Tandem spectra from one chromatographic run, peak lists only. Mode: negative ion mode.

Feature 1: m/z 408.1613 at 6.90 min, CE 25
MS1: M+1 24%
[88.9916, 43]; [99.9252, 63]; [99.9326, 49]; [116.9275, 93]; [227.7862, 67]; [301.2219, 100]; [374.9798, 44]

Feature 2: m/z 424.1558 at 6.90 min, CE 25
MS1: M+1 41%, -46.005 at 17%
[99.9247, 81]; [115.9193, 100]; [146.8776, 31]; [379.1577, 93]

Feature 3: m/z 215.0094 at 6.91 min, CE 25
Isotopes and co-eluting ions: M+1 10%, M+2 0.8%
[214.9605, 1]; [214.9701, 1]; [215.0093, 100]; [215.0480, 1]; [215.0587, 1]; [215.1277, 1]

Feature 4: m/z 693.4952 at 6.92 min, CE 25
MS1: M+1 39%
[192.9150, 95]; [231.1213, 84]; [281.2101, 100]; [540.9424, 96]

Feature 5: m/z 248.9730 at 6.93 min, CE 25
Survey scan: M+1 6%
[112.9846, 4]; [154.9724, 1]; [248.9728, 100]

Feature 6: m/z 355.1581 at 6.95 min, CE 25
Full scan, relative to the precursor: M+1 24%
[99.9244, 7]; [116.9275, 24]; [283.0121, 5]; [343.1645, 5]; [355.1578, 100]

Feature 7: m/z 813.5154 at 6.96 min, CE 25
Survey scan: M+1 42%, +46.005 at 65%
[110.9491, 21]; [159.8302, 16]; [189.0656, 17]; [279.2338, 47]; [301.2153, 55]; [607.3677, 17]; [745.4940, 19]; [813.5208, 100]

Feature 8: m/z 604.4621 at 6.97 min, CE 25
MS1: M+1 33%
[110.9514, 3]; [144.9130, 3]; [301.2381, 9]; [604.4627, 100]

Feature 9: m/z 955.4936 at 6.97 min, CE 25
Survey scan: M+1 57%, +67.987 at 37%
[168.0601, 11]; [232.0770, 15]; [281.2487, 87]; [301.2171, 15]; [327.2327, 43]; [819.5168, 100]; [897.5143, 13]; [926.3289, 13]

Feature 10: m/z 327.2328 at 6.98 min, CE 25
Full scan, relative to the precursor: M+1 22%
[113.1367, 9]; [188.9749, 10]; [229.1963, 15]; [249.1838, 10]; [281.2465, 11]; [283.2426, 65]; [301.2145, 25]; [327.2297, 100]

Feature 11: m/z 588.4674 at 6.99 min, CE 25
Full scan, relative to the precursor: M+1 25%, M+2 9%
[147.1134, 1]; [147.1255, 1]; [301.2397, 2]; [303.2327, 2]; [311.9394, 1]; [340.8726, 1]; [528.3115, 1]; [588.4672, 100]

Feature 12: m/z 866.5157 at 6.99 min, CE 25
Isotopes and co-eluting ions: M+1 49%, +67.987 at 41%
[91.0033, 4]; [112.9846, 100]; [159.1611, 5]; [255.2326, 16]; [301.2203, 5]; [343.2289, 14]; [480.3087, 9]; [481.8316, 4]; [635.6128, 5]; [738.5067, 5]; [800.8536, 5]; [806.5378, 30]

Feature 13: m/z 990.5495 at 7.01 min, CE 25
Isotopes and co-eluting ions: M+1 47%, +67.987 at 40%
[112.9844, 100]; [301.2391, 24]; [375.7598, 12]; [565.0891, 16]; [676.5125, 13]; [778.2045, 12]

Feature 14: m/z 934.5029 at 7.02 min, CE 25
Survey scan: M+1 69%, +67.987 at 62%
[110.0301, 8]; [110.9467, 7]; [112.9847, 100]; [180.9721, 8]; [241.0139, 7]

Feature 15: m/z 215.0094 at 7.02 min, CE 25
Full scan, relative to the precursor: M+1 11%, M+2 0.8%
[214.9602, 1]; [215.0093, 100]; [215.0480, 1]; [215.0578, 1]; [215.1273, 1]

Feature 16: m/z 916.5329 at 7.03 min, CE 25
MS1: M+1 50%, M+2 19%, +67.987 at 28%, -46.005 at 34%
[107.8609, 4]; [110.9526, 5]; [112.9847, 100]; [195.9774, 5]; [207.0275, 5]; [301.2030, 9]; [301.2413, 8]; [302.3563, 4]; [469.0287, 5]; [554.1941, 5]

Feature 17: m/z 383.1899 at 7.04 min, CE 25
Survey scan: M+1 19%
[99.9247, 18]; [113.8950, 7]; [116.9277, 27]; [226.9666, 10]; [226.9890, 16]; [301.2190, 14]; [383.1883, 100]

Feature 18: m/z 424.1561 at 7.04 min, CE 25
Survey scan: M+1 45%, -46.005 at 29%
[99.9249, 100]; [113.1300, 49]; [115.9200, 71]; [132.8551, 45]; [370.8263, 51]; [379.1556, 91]

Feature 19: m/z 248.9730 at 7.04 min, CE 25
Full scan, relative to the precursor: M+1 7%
[112.9846, 4]; [154.9731, 1]; [248.9729, 100]

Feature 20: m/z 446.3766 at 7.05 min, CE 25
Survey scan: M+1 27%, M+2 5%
[78.9846, 1]; [153.0086, 1]; [174.9548, 2]; [242.9420, 1]; [301.1999, 1]; [301.2342, 1]; [446.3765, 100]

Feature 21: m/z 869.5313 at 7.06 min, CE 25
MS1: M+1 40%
[77.0636, 7]; [95.9172, 8]; [95.9640, 8]; [141.0604, 8]; [233.2711, 7]; [233.9019, 8]; [285.2592, 14]; [301.2256, 21]; [303.2336, 12]; [329.2487, 73]; [331.2647, 10]; [747.6362, 9]; [809.5496, 19]; [869.5224, 100]

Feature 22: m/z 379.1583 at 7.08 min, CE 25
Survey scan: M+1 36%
[99.9246, 17]; [115.9198, 12]; [116.9276, 26]; [155.8533, 3]; [174.9553, 34]; [242.9433, 4]; [301.2027, 4]; [301.2355, 9]; [375.1283, 4]; [379.1578, 100]

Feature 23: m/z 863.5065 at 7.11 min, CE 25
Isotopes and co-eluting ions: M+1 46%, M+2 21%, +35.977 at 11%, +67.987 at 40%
[104.9428, 3]; [254.1455, 3]; [259.2431, 4]; [281.2126, 4]; [281.2483, 99]; [301.2140, 5]; [303.2326, 100]; [327.2341, 6]; [328.2364, 4]; [528.8607, 3]; [586.1054, 4]; [611.7048, 3]; [665.4516, 3]; [795.5191, 93]

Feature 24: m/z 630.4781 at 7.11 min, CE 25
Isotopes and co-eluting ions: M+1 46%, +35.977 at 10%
[123.1074, 3]; [180.0173, 4]; [191.2474, 3]; [364.2530, 88]; [410.3184, 3]; [594.6299, 4]; [630.4765, 100]

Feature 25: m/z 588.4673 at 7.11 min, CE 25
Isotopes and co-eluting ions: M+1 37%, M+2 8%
[147.1122, 1]; [588.4669, 100]

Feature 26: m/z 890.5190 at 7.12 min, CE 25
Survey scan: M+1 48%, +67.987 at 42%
[82.9209, 5]; [94.8644, 5]; [112.9847, 100]; [211.0758, 5]; [279.2329, 12]; [280.2365, 8]; [301.2076, 11]; [331.2656, 14]; [332.2680, 10]; [822.5414, 19]

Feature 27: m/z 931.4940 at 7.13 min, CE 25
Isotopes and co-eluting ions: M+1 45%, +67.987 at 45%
[168.0456, 7]; [227.1644, 7]; [247.0648, 7]; [281.2484, 70]; [301.2263, 26]; [303.2325, 76]; [795.5170, 100]

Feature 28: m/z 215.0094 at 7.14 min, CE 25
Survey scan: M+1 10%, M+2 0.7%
[215.0093, 100]; [215.0486, 1]; [215.0585, 1]; [215.1273, 1]

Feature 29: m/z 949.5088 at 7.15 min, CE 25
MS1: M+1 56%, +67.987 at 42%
[78.9583, 2]; [97.9464, 4]; [152.9952, 5]; [213.9154, 2]; [223.0014, 3]; [241.0118, 12]; [255.2332, 12]; [279.2329, 3]; [283.2433, 4]; [327.2326, 10]; [391.2263, 8]; [553.2804, 8]; [571.2912, 3]; [881.5193, 100]

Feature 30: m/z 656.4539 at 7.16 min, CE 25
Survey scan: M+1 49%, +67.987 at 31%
[163.9990, 4]; [221.1184, 11]; [255.2333, 9]; [588.3909, 2]; [588.4667, 100]

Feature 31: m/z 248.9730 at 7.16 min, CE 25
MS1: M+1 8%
[112.9846, 2]; [154.9729, 1]; [248.9730, 100]

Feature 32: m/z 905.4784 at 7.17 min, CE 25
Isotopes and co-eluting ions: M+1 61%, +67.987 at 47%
[144.9176, 2]; [152.9948, 8]; [227.0327, 3]; [227.2866, 7]; [279.2329, 81]; [290.1379, 2]; [301.2221, 5]; [415.2269, 3]; [507.2708, 4]; [558.2401, 2]; [653.7505, 2]; [769.5034, 100]; [769.6317, 2]

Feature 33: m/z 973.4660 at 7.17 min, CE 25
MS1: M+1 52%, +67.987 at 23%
[117.0371, 4]; [279.2335, 52]; [301.2107, 6]; [303.2738, 4]; [415.2264, 5]; [769.5030, 100]; [837.4949, 5]

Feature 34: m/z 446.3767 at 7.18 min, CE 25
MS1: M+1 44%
[104.9768, 5]; [140.4979, 5]; [160.2656, 5]; [248.5680, 7]; [446.3779, 100]

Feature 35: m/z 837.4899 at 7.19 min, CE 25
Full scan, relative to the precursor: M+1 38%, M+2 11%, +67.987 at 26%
[110.9378, 1]; [152.9948, 7]; [171.0055, 1]; [279.2328, 100]; [301.2251, 3]; [415.2256, 3]; [489.2641, 3]; [507.2727, 3]; [529.3036, 4]; [769.5029, 89]

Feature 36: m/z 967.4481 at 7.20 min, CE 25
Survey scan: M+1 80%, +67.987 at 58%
[89.0059, 42]; [168.0333, 34]; [218.0711, 39]; [236.9486, 60]; [237.7872, 34]; [301.2130, 100]; [304.9357, 67]; [310.9852, 35]; [328.9953, 83]; [429.2719, 38]; [659.2134, 56]; [882.5182, 51]; [889.8564, 37]

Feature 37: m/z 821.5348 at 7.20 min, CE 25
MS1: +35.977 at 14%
[152.9949, 6]; [279.2328, 52]; [281.2484, 100]; [282.2515, 1]; [285.2582, 4]; [305.2482, 1]; [329.2024, 2]; [329.2484, 80]; [331.2640, 44]; [331.3109, 1]; [557.2905, 1]; [821.5341, 74]

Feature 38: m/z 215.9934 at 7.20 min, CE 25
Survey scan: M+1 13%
[144.0082, 2]; [215.9931, 100]

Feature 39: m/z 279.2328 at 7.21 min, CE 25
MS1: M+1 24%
[228.9919, 2]; [279.2330, 100]

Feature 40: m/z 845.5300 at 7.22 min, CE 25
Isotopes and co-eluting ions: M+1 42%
[89.9692, 6]; [144.9030, 7]; [152.9952, 11]; [225.1035, 7]; [241.0113, 14]; [267.2341, 13]; [279.2345, 13]; [301.2259, 24]; [303.2325, 25]; [305.2469, 10]; [307.2656, 22]; [327.2313, 11]; [331.2642, 26]; [845.5249, 100]

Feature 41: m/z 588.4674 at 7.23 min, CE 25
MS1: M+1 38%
[147.1129, 1]; [147.1272, 1]; [301.2065, 1]; [303.2322, 1]; [528.3073, 1]; [588.4672, 100]

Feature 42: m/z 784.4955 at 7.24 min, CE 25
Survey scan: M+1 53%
[127.1278, 17]; [277.2168, 82]; [279.2327, 35]; [281.2275, 25]; [283.2417, 39]; [297.2292, 22]; [301.2200, 40]; [303.2325, 18]; [319.2265, 17]; [327.2325, 100]; [422.3296, 18]; [570.1421, 19]; [784.4989, 85]

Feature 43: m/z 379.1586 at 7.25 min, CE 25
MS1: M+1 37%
[99.9247, 21]; [100.9334, 7]; [115.9196, 9]; [116.9275, 27]; [140.8288, 6]; [174.9552, 19]; [229.7504, 8]; [301.2132, 6]; [379.1585, 100]

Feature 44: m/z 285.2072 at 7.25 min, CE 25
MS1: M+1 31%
[75.0078, 21]; [215.6190, 8]; [231.3619, 8]; [285.2075, 100]

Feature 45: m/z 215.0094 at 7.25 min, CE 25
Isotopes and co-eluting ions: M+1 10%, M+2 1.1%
[214.9611, 1]; [215.0093, 100]; [215.0482, 1]; [215.0585, 1]; [215.1277, 1]

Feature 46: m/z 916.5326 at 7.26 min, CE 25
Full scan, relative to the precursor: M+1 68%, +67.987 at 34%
[90.0807, 2]; [93.8869, 2]; [112.9846, 100]; [264.7667, 2]; [301.2187, 7]; [371.1579, 2]; [826.2278, 2]

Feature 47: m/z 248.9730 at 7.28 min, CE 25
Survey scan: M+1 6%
[112.9845, 1]; [248.9729, 100]

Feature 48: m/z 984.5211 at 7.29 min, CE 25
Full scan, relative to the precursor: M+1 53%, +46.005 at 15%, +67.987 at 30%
[112.9847, 100]; [145.0487, 4]; [174.9732, 3]; [180.9727, 9]; [210.8325, 3]; [301.2051, 12]; [301.2470, 6]; [545.8271, 4]

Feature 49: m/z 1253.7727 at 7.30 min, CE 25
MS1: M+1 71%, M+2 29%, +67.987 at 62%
[277.1805, 7]; [391.9393, 7]; [437.2490, 15]; [655.4216, 100]; [663.2965, 7]; [709.4366, 13]

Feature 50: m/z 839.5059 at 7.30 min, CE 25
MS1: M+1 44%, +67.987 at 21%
[152.9949, 2]; [279.2328, 94]; [281.2122, 2]; [281.2485, 88]; [281.2745, 2]; [281.2852, 2]; [283.2442, 2]; [301.2179, 1]; [303.2333, 6]; [304.2370, 5]; [327.2327, 4]; [328.2368, 3]; [771.5187, 100]; [789.5307, 4]

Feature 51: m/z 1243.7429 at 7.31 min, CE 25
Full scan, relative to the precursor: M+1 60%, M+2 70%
[79.1110, 24]; [135.8372, 21]; [221.1544, 64]; [249.1211, 20]; [301.2081, 44]; [301.2420, 30]; [374.2482, 21]; [422.2960, 23]; [655.4232, 100]; [709.4329, 60]; [763.4445, 40]; [960.6875, 24]; [1243.7439, 26]

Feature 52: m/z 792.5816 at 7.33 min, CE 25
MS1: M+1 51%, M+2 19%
[88.0639, 4]; [88.0704, 1]; [198.1402, 1]; [198.1610, 1]; [269.2129, 1]; [301.2205, 1]; [732.5178, 1]; [792.5822, 100]

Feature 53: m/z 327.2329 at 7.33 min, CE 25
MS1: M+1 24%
[75.0075, 17]; [112.9659, 11]; [141.8748, 10]; [229.8625, 12]; [283.2437, 86]; [304.3528, 10]; [327.2293, 100]

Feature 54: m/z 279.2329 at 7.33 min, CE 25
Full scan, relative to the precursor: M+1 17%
[279.0920, 2]; [279.1248, 3]; [279.1615, 4]; [279.2047, 2]; [279.2328, 100]

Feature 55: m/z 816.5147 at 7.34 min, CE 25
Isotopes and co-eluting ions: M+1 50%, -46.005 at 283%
[112.9853, 5]; [152.9952, 16]; [250.0481, 5]; [255.2330, 67]; [279.2336, 9]; [283.2438, 22]; [293.2121, 35]; [327.2326, 45]; [391.2251, 47]; [480.3112, 13]; [506.2869, 9]; [597.6836, 5]; [756.5183, 27]; [816.5179, 100]

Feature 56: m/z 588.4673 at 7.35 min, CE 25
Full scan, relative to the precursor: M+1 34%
[147.1127, 1]; [301.2191, 1]; [588.4671, 100]

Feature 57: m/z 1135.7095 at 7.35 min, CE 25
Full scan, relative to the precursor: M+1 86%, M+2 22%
[205.1593, 5]; [231.0244, 2]; [231.0483, 2]; [301.2038, 2]; [397.1867, 3]; [439.1995, 2]; [615.3539, 9]; [657.3653, 9]; [669.3732, 2]; [739.4466, 2]; [875.5325, 38]; [917.5373, 12]; [929.5406, 4]; [1135.7095, 100]

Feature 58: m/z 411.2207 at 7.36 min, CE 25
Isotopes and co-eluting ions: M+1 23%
[99.9246, 4]; [115.9197, 4]; [116.9276, 15]; [202.0238, 1]; [301.2252, 5]; [367.2315, 2]; [387.6837, 1]; [387.8405, 1]; [399.2204, 2]; [411.2209, 100]

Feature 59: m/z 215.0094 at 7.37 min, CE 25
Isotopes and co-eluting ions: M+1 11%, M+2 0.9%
[214.9611, 1]; [214.9702, 1]; [215.0093, 100]; [215.0589, 1]; [215.1275, 1]

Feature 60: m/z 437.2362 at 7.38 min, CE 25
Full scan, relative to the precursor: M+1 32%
[99.9246, 5]; [115.9202, 3]; [116.9278, 18]; [197.2547, 3]; [301.2074, 5]; [403.8867, 3]; [433.2108, 3]; [437.2361, 100]

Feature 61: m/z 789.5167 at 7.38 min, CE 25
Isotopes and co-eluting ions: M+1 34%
[75.0075, 8]; [113.0232, 7]; [253.2172, 27]; [254.2200, 14]; [266.8764, 4]; [277.2166, 19]; [279.2328, 30]; [283.2420, 10]; [284.2468, 9]; [301.2181, 15]; [327.2334, 25]; [328.2374, 23]; [529.2961, 5]; [789.5195, 100]

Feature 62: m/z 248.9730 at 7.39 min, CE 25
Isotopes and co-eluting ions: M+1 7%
[112.9846, 3]; [154.9731, 1]; [248.9729, 100]

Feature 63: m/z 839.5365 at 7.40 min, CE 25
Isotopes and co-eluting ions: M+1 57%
[75.0076, 9]; [85.0281, 6]; [113.0235, 19]; [175.0239, 6]; [279.2328, 74]; [281.2484, 36]; [301.2332, 5]; [303.2318, 8]; [327.2328, 17]; [511.2903, 6]; [529.3015, 7]; [577.3041, 6]; [771.5197, 43]; [839.5328, 100]

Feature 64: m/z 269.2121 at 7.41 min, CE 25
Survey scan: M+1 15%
[225.2207, 3]; [269.2120, 100]

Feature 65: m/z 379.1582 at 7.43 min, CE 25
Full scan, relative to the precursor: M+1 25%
[99.9248, 16]; [116.9278, 31]; [137.8201, 15]; [144.9160, 15]; [156.8757, 17]; [174.9554, 43]; [198.1754, 18]; [255.2678, 14]; [300.0218, 17]; [301.2366, 21]; [307.9176, 15]; [328.8670, 18]; [361.1487, 17]; [379.1593, 100]

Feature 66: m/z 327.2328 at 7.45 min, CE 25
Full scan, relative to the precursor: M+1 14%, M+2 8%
[75.0076, 16]; [229.1969, 13]; [283.2434, 58]; [301.2193, 32]; [327.2290, 100]

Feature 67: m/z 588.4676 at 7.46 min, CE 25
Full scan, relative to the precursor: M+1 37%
[301.2140, 3]; [303.2328, 2]; [528.3041, 2]; [588.4675, 100]

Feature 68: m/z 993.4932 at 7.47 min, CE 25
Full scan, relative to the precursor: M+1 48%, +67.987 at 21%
[100.9035, 1]; [152.9952, 2]; [209.7865, 2]; [223.0016, 2]; [241.0116, 10]; [255.2334, 8]; [303.2328, 10]; [362.8734, 1]; [391.2260, 7]; [553.2795, 7]; [571.2938, 2]; [601.2837, 3]; [857.5187, 100]; [922.0125, 2]

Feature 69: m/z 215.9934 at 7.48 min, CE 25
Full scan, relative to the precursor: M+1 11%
[144.0083, 2]; [215.9933, 100]

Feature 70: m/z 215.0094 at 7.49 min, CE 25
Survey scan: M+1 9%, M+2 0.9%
[214.9610, 1]; [214.9703, 1]; [215.0093, 100]; [215.0480, 1]; [215.0581, 1]; [215.1275, 1]

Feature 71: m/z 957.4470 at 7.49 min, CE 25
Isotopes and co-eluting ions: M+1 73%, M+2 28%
[116.9271, 10]; [179.8919, 14]; [180.8995, 10]; [196.8937, 12]; [255.2314, 9]; [301.2082, 8]; [324.9408, 8]; [475.1586, 14]; [483.1214, 7]; [637.2077, 16]; [778.3881, 26]; [921.4189, 19]; [939.4366, 42]; [957.4408, 100]

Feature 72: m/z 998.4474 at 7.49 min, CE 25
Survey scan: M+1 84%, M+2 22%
[255.2329, 12]; [301.2032, 13]; [301.2424, 11]; [324.9413, 10]; [351.9662, 67]; [381.9770, 97]; [620.2091, 28]; [653.2091, 13]; [666.2126, 100]; [714.2109, 30]; [807.3898, 13]; [906.4338, 30]; [952.4427, 39]; [998.4526, 36]

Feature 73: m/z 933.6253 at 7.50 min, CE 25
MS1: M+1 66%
[130.0323, 4]; [139.9505, 1]; [146.0814, 11]; [147.0585, 2]; [174.1448, 1]; [217.1189, 6]; [259.1127, 2]; [277.1227, 100]; [301.2106, 4]; [626.5143, 2]; [627.5012, 6]; [686.5204, 8]; [737.3870, 2]; [887.6225, 6]

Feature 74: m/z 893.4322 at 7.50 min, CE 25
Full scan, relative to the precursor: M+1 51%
[112.9845, 14]; [116.9269, 10]; [179.8922, 12]; [236.9254, 22]; [255.2332, 19]; [301.2269, 41]; [401.9636, 11]; [475.1521, 14]; [549.1964, 27]; [644.8433, 10]; [720.2841, 10]; [857.4082, 34]; [875.4183, 64]; [893.4200, 100]

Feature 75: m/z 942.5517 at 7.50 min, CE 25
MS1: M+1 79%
[112.9846, 100]; [120.9807, 3]; [301.2132, 10]; [301.2504, 4]; [303.2332, 3]; [835.4037, 2]; [857.5204, 11]; [858.5250, 14]

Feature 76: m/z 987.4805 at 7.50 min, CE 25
[168.0696, 8]; [236.9483, 13]; [301.2025, 22]; [301.2444, 19]; [371.0042, 9]; [399.0015, 34]; [417.0126, 100]; [609.2324, 11]; [655.2423, 32]; [657.2375, 12]; [671.0887, 7]; [703.2387, 17]; [895.4498, 11]; [941.4777, 8]

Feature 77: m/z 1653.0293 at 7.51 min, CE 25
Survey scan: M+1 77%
[95.3911, 3]; [98.2765, 3]; [223.0027, 4]; [241.0115, 18]; [255.2330, 18]; [256.2383, 4]; [303.2322, 15]; [304.2355, 4]; [391.2263, 9]; [553.2790, 9]; [554.2787, 4]; [857.3383, 6]; [857.5187, 93]; [858.5220, 100]

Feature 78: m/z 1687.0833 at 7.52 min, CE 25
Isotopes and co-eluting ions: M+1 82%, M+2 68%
[78.9581, 3]; [95.2792, 4]; [152.9947, 3]; [223.0010, 3]; [241.0116, 11]; [255.2327, 11]; [297.0392, 1]; [301.2086, 1]; [303.2329, 13]; [391.2256, 7]; [553.2774, 7]; [571.2908, 1]; [857.5187, 100]; [858.5161, 2]

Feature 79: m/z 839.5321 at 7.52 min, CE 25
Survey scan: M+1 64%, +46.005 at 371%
[75.0076, 9]; [110.9487, 7]; [113.0236, 15]; [191.9118, 7]; [279.2325, 41]; [281.2500, 8]; [301.1656, 12]; [301.2261, 7]; [529.3026, 8]; [616.6462, 8]; [771.5158, 13]; [839.5319, 100]

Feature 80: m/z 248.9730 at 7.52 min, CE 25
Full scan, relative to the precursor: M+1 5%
[248.9731, 100]; [249.0216, 1]; [249.0357, 1]

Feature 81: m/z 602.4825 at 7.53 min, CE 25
[112.0507, 1]; [228.1243, 2]; [410.0658, 1]; [483.5203, 1]; [602.4832, 100]

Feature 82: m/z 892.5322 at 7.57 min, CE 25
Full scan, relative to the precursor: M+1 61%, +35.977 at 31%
[94.9332, 4]; [112.9847, 100]; [175.9932, 5]; [251.7848, 4]; [253.2162, 5]; [301.2065, 9]; [301.2394, 8]; [327.2345, 12]; [328.0760, 4]; [806.4241, 4]; [892.5261, 12]

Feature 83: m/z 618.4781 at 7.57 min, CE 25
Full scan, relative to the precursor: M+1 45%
[81.1113, 2]; [226.8223, 5]; [301.2221, 5]; [323.7918, 2]; [367.6836, 2]; [367.7346, 2]; [618.4782, 100]

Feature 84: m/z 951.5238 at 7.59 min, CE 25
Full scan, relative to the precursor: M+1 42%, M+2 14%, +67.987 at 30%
[103.0775, 1]; [152.9949, 3]; [199.9205, 1]; [220.8782, 1]; [223.0001, 3]; [241.0114, 11]; [281.2480, 10]; [297.0381, 2]; [301.2104, 3]; [303.2322, 12]; [383.8722, 1]; [417.2416, 8]; [579.2935, 7]; [883.5343, 100]

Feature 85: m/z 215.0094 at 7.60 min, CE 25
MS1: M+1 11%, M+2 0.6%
[214.9606, 1]; [215.0093, 100]; [215.0485, 1]; [215.0581, 1]; [215.1281, 1]

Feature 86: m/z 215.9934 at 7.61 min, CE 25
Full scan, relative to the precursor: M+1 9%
[144.0082, 2]; [215.9933, 100]

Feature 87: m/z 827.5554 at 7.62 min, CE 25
[148.9865, 7]; [197.2409, 7]; [253.2167, 25]; [254.2192, 33]; [255.2264, 16]; [279.2360, 9]; [301.2181, 21]; [303.2326, 64]; [304.2362, 95]; [305.2397, 49]; [306.2418, 14]; [766.5273, 13]; [767.5337, 100]

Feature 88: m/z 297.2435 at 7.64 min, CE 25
[138.0373, 3]; [297.2429, 100]

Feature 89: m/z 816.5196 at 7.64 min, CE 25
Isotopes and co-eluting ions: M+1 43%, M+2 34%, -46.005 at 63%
[168.0715, 9]; [279.2328, 12]; [281.2490, 35]; [283.2434, 35]; [303.2339, 17]; [327.2323, 59]; [374.3556, 9]; [414.6514, 8]; [506.2921, 9]; [555.4135, 8]; [619.8134, 9]; [756.5202, 10]; [764.5244, 10]; [816.5238, 100]

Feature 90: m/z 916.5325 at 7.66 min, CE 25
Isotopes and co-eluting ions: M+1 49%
[112.9846, 100]; [124.0789, 3]; [174.9539, 4]; [221.0540, 4]; [228.1194, 7]; [301.2393, 4]

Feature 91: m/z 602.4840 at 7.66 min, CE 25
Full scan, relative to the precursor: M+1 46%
[113.0034, 1]; [301.2194, 10]; [410.4147, 1]; [499.7400, 2]; [577.6434, 2]; [602.4828, 100]

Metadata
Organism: Mus musculus
Mass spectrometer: Thermo Q Exactive Plus Orbitrap
Sample: method: negative mode, reversed phase C18; treatment: 24 h fasting, no NAC; genotype: wild type; material: liver; chromatography: Reversed phase; ACQUITY UPLC CSH C18 (100 x 2.1mm,1.7um)
Data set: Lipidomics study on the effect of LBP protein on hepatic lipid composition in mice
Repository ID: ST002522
